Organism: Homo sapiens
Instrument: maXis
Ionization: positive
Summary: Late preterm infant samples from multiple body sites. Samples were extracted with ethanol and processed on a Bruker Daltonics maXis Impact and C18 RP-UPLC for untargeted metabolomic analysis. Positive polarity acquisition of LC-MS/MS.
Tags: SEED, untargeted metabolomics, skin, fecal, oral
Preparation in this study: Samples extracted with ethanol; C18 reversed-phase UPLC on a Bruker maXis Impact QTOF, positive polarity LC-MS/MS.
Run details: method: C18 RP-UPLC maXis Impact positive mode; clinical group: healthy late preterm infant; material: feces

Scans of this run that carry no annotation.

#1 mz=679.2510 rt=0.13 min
moz = [337.105, 338.109, 365.136, 366.140];
I = [53, 10, 100, 18];

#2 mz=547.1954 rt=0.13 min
moz = [233.079, 234.082, 337.105, 338.108];
I = [11, 3, 100, 22];

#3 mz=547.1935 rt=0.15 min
moz = [233.078, 337.105, 338.108];
I = [13, 100, 22];

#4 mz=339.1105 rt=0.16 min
moz = [105.034, 149.056, 151.006, 163.074, 215.019, 337.105, 337.200, 339.110];
I = [52, 5, 6, 17, 5, 100, 6, 5];

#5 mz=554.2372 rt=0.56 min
moz = [166.087, 178.087, 209.093, 264.124, 282.134, 292.119, 293.121, 310.129, 311.133, 328.140, 329.142];
I = [9, 5, 4, 12, 3, 26, 5, 100, 18, 20, 3];

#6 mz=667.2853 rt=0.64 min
moz = [116.071, 136.078, 279.135, 280.119, 281.120, 298.129, 357.147, 358.151, 405.167, 406.171, 407.173, 423.177, 424.182, 441.188, 442.192, 443.193, 622.031];
I = [3, 3, 26, 19, 3, 5, 20, 4, 100, 23, 5, 55, 13, 79, 16, 3, 9];

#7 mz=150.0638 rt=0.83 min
moz = [77.040, 95.050, 105.037, 106.048, 150.062];
I = [24, 34, 100, 7, 3];

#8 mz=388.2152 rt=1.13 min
moz = [116.072, 128.109, 164.108, 184.098, 194.119, 212.130, 229.156, 230.140, 231.144, 233.078, 242.103, 248.151, 307.168, 355.187, 373.200];
I = [6, 4, 12, 4, 6, 18, 5, 100, 5, 4, 4, 7, 29, 18, 5];

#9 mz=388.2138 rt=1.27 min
moz = [116.071, 128.108, 164.108, 170.083, 194.119, 212.130, 229.157, 230.141, 231.143, 242.106, 248.152, 307.168, 337.180, 355.190, 373.199];
I = [9, 6, 11, 5, 6, 18, 6, 100, 6, 5, 7, 32, 4, 29, 6];

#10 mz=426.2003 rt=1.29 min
moz = [134.072, 180.078, 181.081, 196.100, 214.110, 293.162, 389.173, 390.179];
I = [14, 100, 11, 3, 8, 5, 14, 4];

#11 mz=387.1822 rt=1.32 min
moz = [116.071, 164.109, 170.082, 192.066, 194.084, 194.120, 197.130, 212.130, 229.155, 230.141, 248.152, 307.168, 337.177, 355.190, 373.202];
I = [7, 13, 4, 4, 3, 6, 4, 15, 6, 100, 6, 28, 4, 26, 4];

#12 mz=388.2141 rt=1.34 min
moz = [116.072, 128.109, 164.108, 170.083, 194.119, 212.130, 229.156, 230.141, 231.144, 242.105, 248.151, 307.168, 337.180, 355.191, 373.201];
I = [9, 3, 10, 4, 5, 17, 6, 100, 4, 4, 6, 32, 4, 25, 6];

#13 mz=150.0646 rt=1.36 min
moz = [77.040, 95.051, 96.053, 105.036, 106.039];
I = [14, 32, 4, 100, 10];

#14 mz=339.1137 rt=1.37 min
moz = [105.035, 120.084, 130.069, 144.082, 156.082, 163.077, 168.080, 170.062, 180.078, 182.063, 183.067, 184.079, 220.075, 228.103, 230.084, 302.102, 337.108];
I = [33, 6, 8, 11, 6, 23, 6, 5, 9, 7, 5, 12, 5, 5, 6, 6, 100];

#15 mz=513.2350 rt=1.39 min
moz = [134.071, 180.078, 181.080, 267.111, 293.164, 321.159, 337.112, 338.113, 513.235];
I = [9, 100, 13, 3, 13, 6, 5, 3, 6];

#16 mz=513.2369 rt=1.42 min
moz = [134.072, 138.055, 180.078, 181.084, 293.164, 294.168, 321.160, 337.106, 513.234];
I = [4, 3, 100, 11, 15, 4, 11, 3, 4];

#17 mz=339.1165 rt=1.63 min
moz = [105.035, 140.071, 151.015, 163.077, 215.026, 227.014, 271.074, 337.108];
I = [17, 7, 5, 15, 7, 6, 16, 100];

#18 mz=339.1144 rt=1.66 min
moz = [105.033, 149.012, 163.077, 215.027, 227.014, 245.024, 257.076, 271.077, 315.069, 337.109];
I = [19, 5, 19, 4, 6, 4, 4, 10, 4, 100];

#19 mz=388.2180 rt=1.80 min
moz = [116.072, 128.111, 134.071, 144.067, 163.070, 164.108, 166.132, 180.078, 194.121, 212.131, 229.159, 230.142, 231.143, 248.151, 307.168, 355.191];
I = [8, 7, 6, 15, 5, 14, 5, 9, 7, 19, 5, 100, 12, 7, 32, 32];

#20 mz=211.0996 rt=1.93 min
moz = [95.052, 105.035, 106.039, 149.062, 150.064, 168.084];
I = [18, 100, 7, 51, 4, 4];

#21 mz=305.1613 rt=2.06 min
moz = [105.040, 109.066, 122.037, 130.068, 131.071, 137.062, 138.065, 164.991, 215.024, 305.162];
I = [1, 1, 1, 1, 2, 13, 2, 1, 1, 100];

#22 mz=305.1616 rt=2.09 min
moz = [122.039, 130.067, 137.062, 138.065, 149.021, 153.072, 167.034, 169.033, 305.161];
I = [1, 1, 11, 1, 1, 1, 1, 1, 100];

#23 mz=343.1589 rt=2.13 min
moz = [70.067, 105.035, 106.041, 116.072, 136.051, 140.110, 144.085, 149.063, 163.078, 164.082, 201.125, 212.134, 341.207];
I = [3, 100, 6, 4, 3, 6, 3, 3, 87, 14, 3, 3, 6];

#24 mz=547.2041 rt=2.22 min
moz = [233.083, 303.094, 337.111, 338.115];
I = [15, 4, 100, 21];

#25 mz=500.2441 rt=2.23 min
moz = [72.083, 116.073, 143.048, 173.131, 185.059, 186.060, 215.142, 240.102, 241.100, 258.113, 259.116, 268.097, 269.101, 286.108, 287.109, 339.171, 340.177, 367.167, 368.171];
I = [10, 25, 3, 4, 43, 5, 7, 26, 3, 25, 4, 100, 15, 39, 8, 24, 6, 18, 5];

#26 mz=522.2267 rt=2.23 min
moz = [138.058, 237.121, 286.111, 308.097, 326.099, 327.103, 337.111, 338.117, 338.174, 339.096, 343.175, 379.164, 380.159, 381.147, 395.162, 407.160, 425.173, 426.173, 448.180, 478.200, 479.194, 492.217, 522.226];
I = [2, 3, 2, 3, 5, 3, 11, 2, 2, 2, 3, 6, 2, 3, 3, 4, 13, 3, 2, 9, 3, 4, 100];

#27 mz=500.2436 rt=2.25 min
moz = [72.084, 74.062, 116.073, 143.049, 173.133, 185.059, 186.061, 213.129, 215.142, 240.101, 241.107, 258.112, 259.114, 268.097, 269.100, 286.108, 287.111, 339.173, 367.166, 368.171, 385.175];
I = [14, 6, 28, 4, 4, 37, 4, 3, 4, 29, 4, 27, 3, 100, 14, 49, 9, 22, 16, 5, 4];

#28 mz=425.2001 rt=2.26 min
moz = [105.036, 116.073, 120.084, 130.070, 132.084, 144.088, 152.998, 162.096, 162.980, 171.084, 180.084, 180.992, 198.094, 202.091, 228.109, 242.106, 244.101, 246.118, 263.144, 264.127, 265.132, 266.143, 282.141, 341.158, 342.159, 389.177, 390.183, 407.186];
I = [6, 16, 18, 4, 6, 4, 5, 7, 4, 6, 4, 9, 9, 7, 5, 8, 5, 12, 14, 100, 11, 4, 7, 43, 9, 44, 8, 10];

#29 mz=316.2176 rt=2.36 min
moz = [81.072, 102.093, 105.036, 115.042, 123.119, 149.063, 150.065, 316.216];
I = [3, 28, 41, 3, 11, 100, 12, 5];

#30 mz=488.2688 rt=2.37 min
moz = [116.073, 164.110, 194.120, 196.138, 198.116, 212.131, 213.128, 216.128, 230.143, 231.146, 248.154, 261.166, 263.181, 291.175, 293.192, 309.186, 310.189, 311.201, 321.185, 327.201, 329.214, 339.198, 404.225, 406.238, 434.240, 436.252, 452.248, 453.253];
I = [9, 9, 10, 9, 18, 35, 40, 20, 100, 12, 26, 8, 20, 22, 8, 22, 7, 33, 6, 5, 8, 10, 13, 8, 5, 5, 22, 7];

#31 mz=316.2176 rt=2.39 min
moz = [84.083, 102.094, 105.036, 115.041, 123.120, 128.110, 149.062, 150.066, 316.217];
I = [3, 33, 41, 6, 11, 4, 100, 11, 5];

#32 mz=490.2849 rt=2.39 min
moz = [116.073, 164.110, 194.120, 196.138, 198.116, 212.132, 213.128, 216.127, 230.143, 231.146, 232.124, 248.153, 261.164, 263.180, 265.193, 291.176, 293.190, 309.188, 311.202, 312.207, 321.188, 329.214, 337.185, 339.198, 357.210, 404.224, 406.242, 452.251];
I = [10, 8, 9, 8, 25, 30, 27, 26, 100, 11, 7, 31, 7, 31, 5, 20, 6, 16, 43, 7, 5, 10, 5, 11, 5, 10, 12, 18];

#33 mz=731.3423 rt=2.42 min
moz = [126.057, 138.058, 139.061, 144.070, 168.068, 169.072, 171.114, 186.080, 204.092, 205.093, 217.123, 314.177, 315.180, 325.197, 366.146, 367.150, 415.226, 416.230, 567.324, 585.335, 586.339];
I = [12, 51, 6, 7, 40, 4, 4, 22, 63, 7, 9, 100, 16, 3, 28, 5, 18, 6, 3, 30, 13];

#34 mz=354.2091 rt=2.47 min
moz = [108.083, 110.063, 136.078, 153.105, 178.126, 179.128, 193.172, 198.079, 206.122, 221.169, 222.172, 249.165, 311.165, 354.209];
I = [8, 3, 20, 5, 38, 6, 4, 5, 6, 100, 11, 6, 4, 4];

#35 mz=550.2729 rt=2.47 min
moz = [116.074, 190.066, 217.079, 229.160, 233.083, 235.086, 236.091, 294.126, 304.111, 305.111, 322.122, 323.121, 337.111, 338.114, 339.117, 389.201, 390.202, 407.211, 408.215, 417.198, 418.199, 435.208, 436.210, 550.272];
I = [6, 4, 5, 4, 13, 71, 8, 13, 85, 15, 83, 13, 100, 36, 5, 20, 4, 31, 10, 38, 9, 29, 5, 29];

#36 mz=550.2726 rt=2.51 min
moz = [116.073, 190.066, 213.128, 217.077, 233.084, 234.085, 235.055, 235.087, 236.093, 294.125, 304.110, 305.110, 322.121, 323.124, 337.111, 338.115, 339.122, 389.202, 390.200, 407.211, 408.215, 417.197, 418.204, 435.208, 436.210, 550.273];
I = [3, 3, 6, 8, 17, 4, 3, 65, 5, 12, 77, 15, 90, 11, 100, 30, 6, 19, 5, 27, 5, 29, 6, 30, 8, 18];

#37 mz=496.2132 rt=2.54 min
moz = [97.030, 115.040, 133.052, 153.057, 154.059, 167.074, 168.075, 170.062, 173.098, 180.078, 185.085, 186.088, 187.092, 194.064, 195.070, 197.085, 209.086, 213.128, 227.099, 251.123, 257.104, 263.097, 267.128, 281.111, 283.159, 285.093, 286.119, 313.123];
I = [3, 6, 4, 22, 4, 3, 3, 8, 4, 5, 100, 14, 3, 8, 4, 5, 7, 7, 8, 12, 4, 4, 4, 3, 4, 4, 3, 5];

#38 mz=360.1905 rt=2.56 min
moz = [70.068, 85.030, 105.036, 106.040, 116.076, 120.085, 137.074, 139.079, 156.105, 157.087, 163.079, 164.081, 167.048, 167.117, 175.089, 180.117, 181.118, 209.058, 213.129, 216.128, 224.113, 226.125, 239.094, 315.111];
I = [6, 5, 82, 7, 10, 6, 6, 20, 5, 8, 100, 13, 6, 5, 5, 31, 7, 6, 11, 6, 5, 12, 10, 6];

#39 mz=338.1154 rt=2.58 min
moz = [162.106, 167.079, 188.084, 197.016, 218.088, 277.197, 296.164, 321.190, 322.146, 338.113];
I = [28, 16, 52, 14, 24, 30, 30, 18, 100, 59];

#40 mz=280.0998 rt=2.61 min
moz = [92.052, 93.057, 95.063, 108.047, 109.050, 110.063, 122.074, 123.081, 124.090, 125.077, 125.092, 156.015, 157.017, 186.037, 204.048, 205.051, 213.118, 214.121];
I = [35, 4, 5, 56, 4, 5, 8, 4, 100, 4, 9, 48, 3, 12, 57, 6, 19, 3];

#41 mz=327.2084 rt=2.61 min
moz = [70.069, 84.046, 86.100, 89.062, 105.036, 107.052, 110.074, 116.074, 117.075, 133.089, 134.091, 136.081, 138.096, 149.063, 155.096, 175.098, 183.116, 184.122, 193.094, 195.118, 209.125, 215.029, 215.147, 229.159, 230.161, 249.104, 325.173];
I = [9, 8, 16, 100, 6, 5, 11, 44, 4, 61, 5, 11, 4, 5, 14, 4, 30, 4, 5, 6, 5, 4, 10, 24, 4, 5, 6];

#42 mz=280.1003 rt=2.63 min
moz = [92.052, 93.057, 95.063, 108.047, 109.050, 110.063, 122.074, 123.081, 124.090, 125.075, 125.092, 156.015, 157.018, 186.037, 204.048, 205.051, 213.118];
I = [38, 4, 4, 63, 5, 6, 9, 3, 100, 4, 8, 47, 4, 13, 60, 6, 19];

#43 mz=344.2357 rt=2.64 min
moz = [70.069, 87.048, 89.062, 90.064, 95.054, 105.037, 105.074, 106.040, 116.073, 133.089, 134.096, 153.106, 156.105, 163.079, 164.081, 177.117, 179.111, 201.134, 226.142, 246.056, 247.055, 272.147, 282.165, 283.181, 327.205];
I = [4, 5, 100, 4, 3, 77, 4, 10, 9, 74, 4, 4, 3, 90, 6, 19, 5, 5, 17, 5, 4, 16, 5, 6, 8];

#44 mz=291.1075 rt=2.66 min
moz = [86.992, 100.024, 105.003, 141.106, 146.030, 147.034, 202.111];
I = [5, 34, 10, 6, 100, 6, 4];

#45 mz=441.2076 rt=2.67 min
moz = [70.067, 72.083, 110.075, 116.073, 117.078, 120.082, 156.082, 166.063, 169.099, 170.062, 181.066, 182.070, 187.114, 194.097, 197.097, 199.078, 213.128, 214.131, 221.167, 227.071, 233.088, 234.084, 235.112, 265.162, 280.135, 298.149, 299.151, 438.250];
I = [9, 13, 4, 100, 4, 4, 3, 3, 3, 4, 11, 3, 6, 7, 4, 8, 36, 7, 3, 7, 6, 3, 4, 5, 3, 6, 3, 4];

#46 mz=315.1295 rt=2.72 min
moz = [105.036, 106.040, 149.063, 150.066];
I = [36, 3, 100, 11];

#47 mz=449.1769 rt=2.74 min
moz = [130.068, 146.030, 146.063, 156.083, 159.096, 183.096, 184.080, 185.083, 188.075, 229.102, 230.106, 257.097, 281.099];
I = [23, 6, 4, 6, 4, 29, 84, 10, 11, 100, 14, 5, 4];

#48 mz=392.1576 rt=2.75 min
moz = [86.099, 105.003, 139.126, 146.030, 146.100, 147.035, 167.122, 195.118, 199.148, 204.089, 214.101, 216.092, 217.096, 218.104, 230.109, 240.094, 241.100, 246.103, 258.103, 259.118, 260.112, 268.090, 272.122, 300.116, 301.119];
I = [5, 3, 13, 84, 5, 5, 7, 8, 3, 9, 9, 100, 8, 5, 15, 36, 5, 5, 6, 11, 8, 5, 5, 56, 12];

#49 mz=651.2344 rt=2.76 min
moz = [262.136, 337.112, 338.115, 405.198, 406.201];
I = [4, 100, 21, 15, 4];

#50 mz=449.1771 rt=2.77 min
moz = [130.068, 146.063, 156.084, 159.095, 183.096, 184.080, 185.083, 188.074, 211.091, 229.102, 230.105, 245.084, 253.104, 257.097, 281.096];
I = [23, 5, 7, 4, 28, 87, 11, 11, 3, 100, 14, 3, 3, 4, 3];

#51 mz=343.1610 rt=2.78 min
moz = [70.068, 86.098, 105.036, 106.037, 116.074, 130.073, 142.128, 154.166, 156.104, 163.079, 164.083, 184.137, 185.113, 198.050, 224.029, 237.116, 301.124];
I = [4, 6, 83, 11, 5, 3, 4, 6, 6, 100, 14, 4, 3, 8, 14, 3, 5];
